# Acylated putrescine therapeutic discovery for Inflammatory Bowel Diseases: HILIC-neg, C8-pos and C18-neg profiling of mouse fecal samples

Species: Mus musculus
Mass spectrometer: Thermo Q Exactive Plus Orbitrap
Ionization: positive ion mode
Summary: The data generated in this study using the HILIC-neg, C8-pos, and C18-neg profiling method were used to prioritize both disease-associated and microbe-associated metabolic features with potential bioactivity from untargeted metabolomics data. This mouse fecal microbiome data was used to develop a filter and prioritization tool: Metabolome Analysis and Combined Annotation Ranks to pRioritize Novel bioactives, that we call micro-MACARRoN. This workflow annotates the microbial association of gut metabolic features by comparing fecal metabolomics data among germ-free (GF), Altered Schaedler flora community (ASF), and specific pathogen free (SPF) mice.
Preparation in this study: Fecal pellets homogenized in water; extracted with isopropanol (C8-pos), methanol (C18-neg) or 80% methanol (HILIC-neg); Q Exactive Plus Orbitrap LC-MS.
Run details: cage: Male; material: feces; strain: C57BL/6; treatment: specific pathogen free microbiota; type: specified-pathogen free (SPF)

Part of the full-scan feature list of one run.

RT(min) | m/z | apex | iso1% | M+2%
10.09 | 773.620 | 2.6e5 | 61 | -
10.11 | 682.671 | 8.5e5 | 46 | 12
10.11 | 536.438 | 8.8e5 | - | -
10.11 | 704.653 | 6.9e5 | 52 | 12
10.11 | 636.629 | 6.5e5 | - | -
10.12 | 670.612 | 2.1e5 | 41 | -
10.13 | 712.681 | 9.8e5 | 53 | 14
10.13 | 648.629 | 5.5e5 | 36 | -
10.13 | 584.561 | 2.9e5 | 40 | -
10.13 | 734.663 | 9.3e5 | 53 | -
10.14 | 628.603 | 3.1e5 | 40 | -
10.15 | 672.626 | 1.2e6 | 48 | -
10.15 | 650.644 | 1.0e6 | 47 | -
10.15 | 540.469 | 3.3e5 | - | -
10.15 | 694.670 | 3.1e5 | - | -
10.15 | 632.633 | 2.8e5 | 43 | 24
10.16 | 620.576 | 6.0e5 | 47 | 12
10.16 | 716.652 | 2.9e5 | 55 | -
10.17 | 522.524 | 4.1e5 | 37 | -
10.17 | 527.480 | 2.2e5 | 40 | -
10.18 | 648.607 | 5.6e5 | 53 | 13
10.18 | 538.454 | 4.7e5 | - | -
10.18 | 569.471 | 4.1e5 | 40 | -
10.18 | 653.563 | 4.0e5 | 47 | 18
10.21 | 654.621 | 3.7e5 | 47 | 16
10.21 | 624.629 | 2.9e5 | 49 | 12
10.22 | 837.658 | 1.2e6 | 56 | 15
10.22 | 832.703 | 6.3e5 | 55 | 16
10.22 | 535.430 | 2.5e5 | - | -
10.22 | 601.553 | 2.5e5 | 45 | -
10.26 | 553.495 | 6.9e5 | 39 | 10
10.26 | 562.555 | 3.0e5 | 42 | -
10.27 | 589.553 | 2.4e5 | 40 | -
10.29 | 543.492 | 9.4e5 | 46 | 10
10.29 | 524.540 | 4.8e5 | 35 | -
10.29 | 542.484 | 2.8e5 | - | -
10.29 | 581.449 | 2.6e5 | 41 | -
10.29 | 565.474 | 2.5e5 | 51 | -
10.30 | 718.668 | 1.1e6 | 46 | -
10.30 | 674.642 | 1.1e6 | 41 | 9
10.30 | 684.613 | 2.5e5 | 48 | -
10.30 | 699.591 | 2.3e5 | 56 | -
10.33 | 749.547 | 1.3e6 | 56 | 15
10.33 | 758.608 | 6.3e5 | 53 | 12
10.33 | 727.565 | 6.0e5 | 53 | 15
10.33 | 630.597 | 5.0e5 | 47 | 13
10.33 | 1060.002 | 2.8e5 | - | -
10.33 | 716.652 | 2.7e5 | - | -
10.34 | 669.536 | 1.1e6 | 50 | -
10.34 | 613.570 | 8.8e5 | 64 | 18
10.35 | 917.719 | 2.4e5 | 72 | 26
10.35 | 863.674 | 2.2e5 | - | -
10.36 | 1058.999 | 3.6e5 | - | -
10.36 | 694.670 | 3.2e5 | - | -
10.38 | 664.660 | 6.1e5 | 50 | -
10.38 | 633.579 | 2.5e5 | 52 | -
10.38 | 686.642 | 6.9e5 | 44 | -
10.39 | 538.453 | 2.4e5 | 42 | -
10.44 | 788.710 | 5.2e5 | 55 | 15
10.45 | 659.594 | 9.4e5 | 46 | 12
10.46 | 766.728 | 3.8e5 | 55 | 21
10.46 | 893.720 | 3.9e5 | 64 | 24
10.46 | 567.490 | 7.2e5 | 48 | 11
10.46 | 637.613 | 5.4e5 | 51 | 15
10.46 | 888.765 | 4.1e5 | 58 | 19
10.46 | 688.657 | 3.4e5 | 48 | -
10.46 | 654.639 | 3.4e5 | 43 | -
10.47 | 463.429 | 2.6e5 | 41 | -
10.48 | 666.675 | 6.3e5 | 50 | 11
10.48 | 817.610 | 5.1e5 | 76 | -
10.48 | 804.780 | 2.2e5 | - | -
10.48 | 576.550 | 1.1e6 | 44 | -
10.48 | 835.599 | 8.9e5 | 63 | 27
10.48 | 584.467 | 6.1e5 | - | -
10.49 | 812.655 | 2.8e5 | 69 | -
10.50 | 1022.763 | 7.6e5 | - | -
10.50 | 686.642 | 3.1e5 | 42 | -
10.50 | 822.636 | 2.6e5 | - | -
10.50 | 664.660 | 9.4e5 | 50 | -
10.51 | 1023.766 | 4.3e5 | - | -
10.52 | 662.623 | 8.3e5 | 51 | 15
10.53 | 667.578 | 4.6e5 | 53 | 13
10.53 | 678.675 | 7.3e5 | 49 | -
10.53 | 612.593 | 2.3e5 | 45 | -
10.54 | 700.657 | 7.3e5 | 45 | -
10.58 | 555.511 | 3.4e5 | 42 | -
10.58 | 550.556 | 7.5e5 | 42 | 8
10.61 | 818.699 | 3.4e5 | 54 | 22
10.63 | 581.527 | 2.1e5 | 39 | -
10.65 | 841.609 | 7.3e5 | 60 | 18
10.65 | 768.664 | 3.6e5 | 69 | -
10.65 | 836.655 | 6.5e5 | 68 | 21
10.65 | 775.578 | 3.9e5 | 61 | 22
10.65 | 922.258 | 2.6e5 | 30 | -
10.65 | 850.670 | 2.3e5 | 77 | 20
10.66 | 576.571 | 3.7e5 | - | -
10.66 | 1036.778 | 1.1e6 | 67 | 28
10.67 | 832.240 | 1.3e6 | 74 | 68
10.67 | 922.593 | 2.6e5 | - | -
10.70 | 678.675 | 1.2e6 | 50 | -
10.70 | 700.657 | 4.7e5 | 47 | -
10.70 | 895.736 | 2.4e5 | 55 | 34
10.73 | 551.424 | 3.4e5 | 41 | -
10.74 | 797.769 | 2.7e5 | - | -
10.75 | 832.714 | 4.8e5 | 56 | -
10.75 | 825.801 | 2.3e5 | 61 | 18
10.76 | 661.610 | 2.8e5 | 49 | -
10.77 | 826.670 | 8.2e5 | 61 | 17
10.78 | 833.583 | 4.2e5 | 63 | 25
10.83 | 665.644 | 2.8e5 | - | -
10.84 | 687.626 | 5.9e5 | 44 | -
10.85 | 716.669 | 5.0e5 | 60 | 17
10.85 | 721.625 | 3.1e5 | 62 | 19
10.85 | 715.599 | 2.2e5 | 50 | -
10.87 | 728.689 | 3.2e5 | - | -
10.87 | 376.297 | 2.1e5 | - | -
10.87 | 808.775 | 8.3e5 | 59 | 17
10.87 | 706.707 | 3.6e5 | 49 | -
10.87 | 766.650 | 3.1e5 | 56 | -
10.88 | 830.757 | 1.2e6 | 57 | 19
10.88 | 771.604 | 2.7e5 | - | -
10.95 | 740.675 | 2.4e5 | 54 | 18
10.96 | 789.593 | 3.2e5 | 53 | 20
10.96 | 772.612 | 2.5e5 | - | -
10.97 | 773.619 | 1.1e6 | 56 | -
10.98 | 768.665 | 1.1e6 | 66 | 18
10.98 | 782.680 | 2.1e5 | 66 | 18
10.98 | 708.722 | 2.4e5 | 46 | -
10.99 | 578.587 | 2.4e5 | 40 | -
10.99 | 730.683 | 5.5e5 | - | -
11.00 | 681.632 | 2.2e5 | 63 | -
11.00 | 840.601 | 4.3e5 | - | -
11.00 | 857.583 | 3.6e5 | - | -
11.00 | 731.687 | 3.1e5 | - | -
11.00 | 737.599 | 2.7e5 | 47 | 26
11.01 | 850.669 | 2.6e5 | 63 | -
11.01 | 535.378 | 2.8e5 | 36 | -
11.01 | 713.549 | 2.6e5 | 54 | -
11.01 | 603.440 | 2.4e5 | 39 | -
11.02 | 837.657 | 1.0e6 | 28 | 7
11.02 | 853.680 | 7.2e5 | - | -
11.02 | 854.680 | 6.9e5 | 39 | 22
11.02 | 843.616 | 2.6e5 | 29 | -
11.02 | 645.487 | 2.6e5 | 50 | -
11.02 | 425.304 | 2.3e5 | 30 | -
11.02 | 467.315 | 2.2e5 | 47 | -
11.02 | 399.251 | 2.5e5 | - | -
11.03 | 892.738 | 9.1e5 | 60 | 34
11.03 | 829.680 | 3.3e5 | - | -
11.04 | 897.693 | 4.5e5 | 68 | 23
11.10 | 882.733 | 9.7e5 | 63 | 25
11.11 | 896.748 | 2.2e5 | 59 | 23
11.11 | 887.688 | 1.0e6 | 58 | 22
11.13 | 409.383 | 3.2e5 | 34 | -
11.13 | 689.642 | 2.6e5 | 57 | -
11.14 | 711.605 | 4.2e5 | 52 | 18
11.17 | 376.297 | 2.3e5 | - | -
11.18 | 906.259 | 7.6e5 | 84 | 79
11.18 | 495.308 | 4.0e5 | 24 | -
11.18 | 868.738 | 3.7e5 | 61 | 21
11.18 | 715.657 | 3.1e5 | - | -
11.19 | 873.693 | 2.7e5 | 61 | 29
11.21 | 282.204 | 2.6e5 | - | -
11.23 | 330.336 | 5.0e5 | - | -
11.25 | 915.683 | 9.4e5 | - | -
11.25 | 917.688 | 2.5e5 | - | -
11.25 | 908.770 | 9.4e5 | 75 | 23
11.26 | 829.708 | 2.5e5 | 71 | 22
11.26 | 822.712 | 6.6e5 | 66 | 23
11.27 | 916.687 | 6.0e5 | - | -
11.27 | 827.667 | 4.4e5 | 67 | 17
11.27 | 768.707 | 4.6e5 | 54 | 19
11.28 | 773.663 | 2.5e5 | - | -
11.33 | 847.657 | 2.4e5 | 60 | -
11.37 | 711.605 | 9.3e5 | 48 | -
11.38 | 720.665 | 3.0e5 | 49 | -
11.38 | 884.770 | 6.6e5 | 68 | -
11.38 | 892.687 | 3.5e5 | 36 | -
11.39 | 713.619 | 2.5e5 | 51 | -
11.40 | 891.683 | 5.5e5 | - | -
11.40 | 409.383 | 4.9e5 | - | -
11.42 | 780.665 | 6.4e5 | 62 | 19
11.42 | 787.578 | 4.1e5 | 58 | 23
11.42 | 787.678 | 2.7e5 | 66 | -
11.42 | 782.722 | 5.3e5 | 54 | -
11.45 | 789.687 | 4.3e5 | 58 | -
11.45 | 784.732 | 9.2e5 | 62 | 18
11.45 | 858.754 | 2.9e5 | - | -
11.47 | 296.920 | 2.1e5 | - | -
11.47 | 317.324 | 2.6e5 | - | -
11.47 | 938.794 | 2.2e5 | 60 | -
11.47 | 769.667 | 2.1e5 | 28 | -
11.53 | 846.754 | 7.3e5 | 60 | 23
11.53 | 851.709 | 4.5e5 | 54 | 21
11.54 | 696.664 | 6.3e5 | 59 | 15
11.55 | 703.578 | 2.6e5 | 63 | 18
11.56 | 801.693 | 4.0e5 | 52 | -
11.59 | 796.738 | 9.6e5 | 56 | 20
11.59 | 786.747 | 3.6e5 | 68 | -
11.59 | 895.700 | 3.3e5 | - | -
11.61 | 228.933 | 2.4e5 | - | -
11.62 | 863.691 | 1.1e6 | 73 | 27
11.62 | 894.733 | 1.1e6 | 77 | 19
11.62 | 901.646 | 2.9e5 | 70 | -
11.63 | 431.351 | 3.2e5 | - | -
11.64 | 825.674 | 1.1e6 | - | -
11.64 | 713.620 | 8.3e5 | 55 | 17
11.64 | 722.680 | 3.1e5 | 53 | 12
11.65 | 826.678 | 5.9e5 | - | -
11.65 | 980.277 | 5.1e5 | - | -
11.65 | 981.278 | 5.3e5 | 97 | 54
11.65 | 846.649 | 4.1e5 | - | -
11.65 | 690.618 | 3.9e5 | - | -
11.65 | 683.573 | 3.7e5 | 56 | -
11.65 | 856.717 | 3.3e5 | 69 | -
11.65 | 863.630 | 3.1e5 | 61 | 24
11.65 | 695.573 | 2.6e5 | 52 | -
11.66 | 704.633 | 5.9e5 | 52 | -
11.66 | 709.588 | 3.2e5 | 51 | -
11.66 | 381.351 | 2.4e5 | 34 | -
11.68 | 802.764 | 3.0e5 | 56 | 19
11.68 | 822.754 | 2.5e5 | - | -
11.71 | 679.621 | 3.0e5 | - | -
11.73 | 678.618 | 5.6e5 | - | -
11.73 | 810.754 | 7.2e5 | 57 | 17
11.73 | 862.785 | 7.2e5 | 63 | 24
11.73 | 815.709 | 3.4e5 | 57 | 18
11.74 | 869.699 | 4.7e5 | - | -
11.75 | 870.702 | 2.9e5 | - | -
11.77 | 887.789 | 2.1e5 | - | -
11.77 | 924.800 | 2.1e5 | 66 | 21
11.78 | 862.857 | 2.6e5 | 61 | 19
11.80 | 671.573 | 9.8e5 | 52 | 13
11.80 | 666.618 | 1.3e6 | 50 | 14
11.80 | 369.351 | 8.5e5 | 30 | -
11.83 | 895.714 | 1.2e6 | 55 | 21
11.84 | 324.893 | 2.2e5 | - | -
11.85 | 882.735 | 4.5e5 | 70 | 23
11.85 | 887.689 | 2.1e5 | 63 | 29
11.87 | 718.649 | 3.3e5 | 56 | -
11.87 | 723.604 | 3.0e5 | 51 | 18
11.89 | 713.563 | 3.7e5 | 50 | -
11.89 | 829.725 | 4.8e5 | 55 | -
11.89 | 397.383 | 4.6e5 | 34 | -
11.90 | 710.680 | 4.4e5 | 57 | -
11.90 | 824.770 | 1.2e6 | 56 | 17
11.90 | 715.636 | 2.5e5 | - | -
11.90 | 804.780 | 2.2e5 | 52 | 28
11.91 | 668.634 | 7.4e5 | - | -
11.91 | 673.589 | 5.5e5 | 53 | -
11.92 | 921.730 | 9.3e5 | 65 | 25
11.92 | 371.367 | 2.3e5 | - | -
11.93 | 669.637 | 3.8e5 | - | -
11.94 | 727.578 | 3.7e5 | 57 | -
11.94 | 908.766 | 3.0e5 | 23 | -
11.95 | 720.665 | 1.0e6 | 57 | -
11.98 | 864.801 | 2.2e5 | 60 | -
11.98 | 855.741 | 7.6e5 | 54 | -
11.98 | 701.563 | 3.1e5 | 50 | 16
11.99 | 831.722 | 2.3e5 | 55 | -
12.00 | 926.816 | 7.4e5 | 61 | 22
12.00 | 931.772 | 4.2e5 | 64 | -
12.02 | 866.810 | 2.6e5 | 79 | 24
12.03 | 857.750 | 7.8e5 | 69 | 19
12.04 | 817.707 | 2.5e5 | 56 | 24
12.04 | 839.788 | 2.3e5 | 26 | -
12.04 | 839.688 | 2.3e5 | 58 | 18
12.07 | 890.817 | 5.6e5 | 65 | 19
12.07 | 897.730 | 4.2e5 | 63 | 23
12.07 | 838.785 | 3.2e5 | - | -
12.09 | 673.589 | 5.7e5 | 51 | -
12.10 | 369.351 | 7.2e5 | 28 | -
12.10 | 668.634 | 6.0e5 | 59 | -
12.11 | 713.619 | 3.4e5 | - | -
12.11 | 768.722 | 2.5e5 | 64 | -
12.15 | 734.680 | 7.7e5 | 52 | 18
12.15 | 741.594 | 3.0e5 | 40 | 18
12.15 | 870.711 | 5.9e5 | 70 | 31
12.15 | 1055.296 | 3.8e5 | 87 | 59
12.15 | 1054.296 | 3.5e5 | - | -
12.15 | 917.835 | 3.4e5 | - | -
12.16 | 875.667 | 3.6e5 | 75 | 28
12.16 | 855.814 | 4.4e5 | 30 | -
12.16 | 923.745 | 3.1e5 | 72 | 27
12.16 | 859.765 | 2.1e5 | - | -
12.18 | 854.810 | 5.7e5 | - | -
12.18 | 916.832 | 5.5e5 | - | -
12.18 | 385.383 | 2.8e5 | - | -
12.18 | 709.668 | 1.2e6 | - | -
12.18 | 688.608 | 6.7e5 | 24 | -
12.18 | 352.321 | 4.3e5 | - | -
12.18 | 716.581 | 3.5e5 | - | -
12.18 | 912.686 | 2.5e5 | 57 | -
12.20 | 687.604 | 1.2e6 | - | -
12.20 | 715.578 | 6.5e5 | - | -
12.20 | 661.589 | 2.2e5 | 51 | -
12.23 | 948.780 | 2.7e5 | 73 | 26
12.23 | 713.620 | 7.5e5 | 58 | 16
12.23 | 852.800 | 7.2e5 | 65 | -
12.23 | 857.755 | 3.4e5 | 70 | -
12.26 | 933.788 | 4.1e5 | 69 | 22
12.26 | 928.832 | 6.4e5 | 63 | 23
12.27 | 1020.297 | 2.2e5 | - | -
12.29 | 383.367 | 8.4e5 | 31 | -
12.31 | 831.722 | 1.3e6 | 63 | 22
12.31 | 853.703 | 1.1e6 | 56 | -
12.31 | 431.352 | 7.1e5 | 34 | -
12.31 | 399.398 | 6.5e5 | 36 | -
12.31 | 869.677 | 2.3e5 | 61 | 21
12.32 | 878.816 | 6.3e5 | 62 | 20
12.32 | 852.696 | 3.3e5 | - | -
12.32 | 883.772 | 3.0e5 | 66 | 21
12.33 | 842.774 | 2.5e5 | 71 | 22
12.38 | 710.680 | 8.1e5 | 53 | 16
12.39 | 717.594 | 4.0e5 | 52 | 18
12.39 | 679.639 | 3.4e5 | 50 | 14
12.40 | 675.605 | 8.7e5 | 50 | -
12.40 | 670.649 | 5.6e5 | 45 | 13
12.41 | 904.832 | 1.0e6 | 61 | 21
12.42 | 909.788 | 5.9e5 | 65 | 19
12.42 | 684.665 | 2.8e5 | 51 | -
12.46 | 727.636 | 5.1e5 | 61 | -
12.48 | 722.681 | 3.9e5 | 54 | -
12.51 | 689.621 | 3.0e5 | 51 | 14
12.52 | 930.849 | 3.4e5 | 66 | 27
12.54 | 327.008 | 3.2e5 | - | -
12.60 | 880.832 | 3.4e5 | 64 | 24
12.63 | 399.398 | 3.7e5 | - | -
12.63 | 699.684 | 2.4e5 | - | -
12.64 | 703.636 | 7.7e5 | 51 | 15
12.65 | 925.813 | 5.2e5 | 72 | 25
12.66 | 920.858 | 8.5e5 | 72 | 25
12.72 | 698.681 | 4.3e5 | - | -
12.82 | 922.873 | 9.6e5 | 72 | 28
12.82 | 927.829 | 6.4e5 | 67 | 27
12.84 | 943.730 | 2.2e5 | 68 | 30
12.84 | 938.775 | 2.1e5 | 84 | 37
12.97 | 413.266 | 2.3e5 | - | -
13.04 | 409.383 | 2.6e5 | 33 | -
13.19 | 296.219 | 1.2e6 | - | -
13.19 | 316.321 | 1.2e6 | - | -
13.22 | 408.308 | 7.7e5 | - | -
13.22 | 376.297 | 2.5e5 | - | -
13.25 | 915.792 | 3.7e5 | 68 | 23
13.26 | 910.837 | 5.1e5 | 70 | 29
13.28 | 356.909 | 2.3e5 | - | -
13.33 | 280.188 | 2.7e5 | - | -
13.34 | 270.242 | 2.3e5 | - | -
13.34 | 329.005 | 2.8e5 | - | -
13.36 | 330.068 | 2.2e5 | - | -
13.37 | 988.920 | 1.2e6 | 83 | 30
13.37 | 993.875 | 8.7e5 | 76 | 28
13.37 | 1002.936 | 3.5e5 | 65 | -
13.41 | 246.944 | 5.3e5 | - | -
13.43 | 304.284 | 4.3e5 | - | -
13.44 | 326.931 | 3.7e5 | - | -
13.46 | 289.293 | 6.8e5 | - | -
13.46 | 350.892 | 7.3e5 | - | -
13.47 | 220.934 | 8.0e5 | - | -
13.47 | 306.276 | 6.8e5 | - | -
13.47 | 258.943 | 2.4e5 | - | -
13.51 | 252.045 | 2.6e5 | 12 | -
13.54 | 409.382 | 4.1e5 | - | -
13.54 | 315.337 | 2.7e5 | 27 | -
13.54 | 1004.951 | 3.1e5 | 81 | -
13.55 | 995.891 | 1.1e6 | 74 | -
13.55 | 1011.865 | 2.6e5 | 72 | 36
13.55 | 232.928 | 2.1e5 | - | -
13.56 | 288.922 | 9.6e5 | - | -
13.56 | 997.898 | 3.2e5 | - | -
13.60 | 258.206 | 7.5e5 | - | -
13.61 | 418.879 | 4.9e5 | - | -
13.61 | 344.875 | 3.4e5 | - | -
13.61 | 332.948 | 2.8e5 | - | -
13.61 | 912.853 | 2.5e5 | 69 | 24
13.62 | 243.214 | 8.5e5 | - | -
13.62 | 417.368 | 5.3e5 | - | -
13.62 | 370.387 | 5.0e5 | - | -
13.62 | 298.042 | 4.9e5 | - | -
13.62 | 480.850 | 2.6e5 | - | -
13.62 | 366.029 | 2.5e5 | - | -
13.62 | 297.223 | 2.2e5 | - | -
13.62 | 442.922 | 2.2e5 | - | -
13.62 | 412.863 | 3.2e5 | - | -
13.66 | 264.960 | 2.9e5 | - | -
13.68 | 278.245 | 4.1e5 | - | -
13.83 | 222.994 | 4.1e5 | - | -
13.83 | 294.920 | 2.9e5 | - | -
14.04 | 227.183 | 3.2e5 | - | -
14.16 | 409.382 | 3.7e5 | 35 | -
14.31 | 1056.983 | 1.3e6 | 86 | 36
14.34 | 1070.998 | 2.2e5 | - | -
14.36 | 1061.938 | 4.2e5 | 78 | 34
14.40 | 282.905 | 4.5e5 | 5 | -
14.43 | 228.933 | 3.1e5 | 6 | -
14.43 | 350.892 | 2.2e5 | 8 | -
14.43 | 296.920 | 2.4e5 | - | -
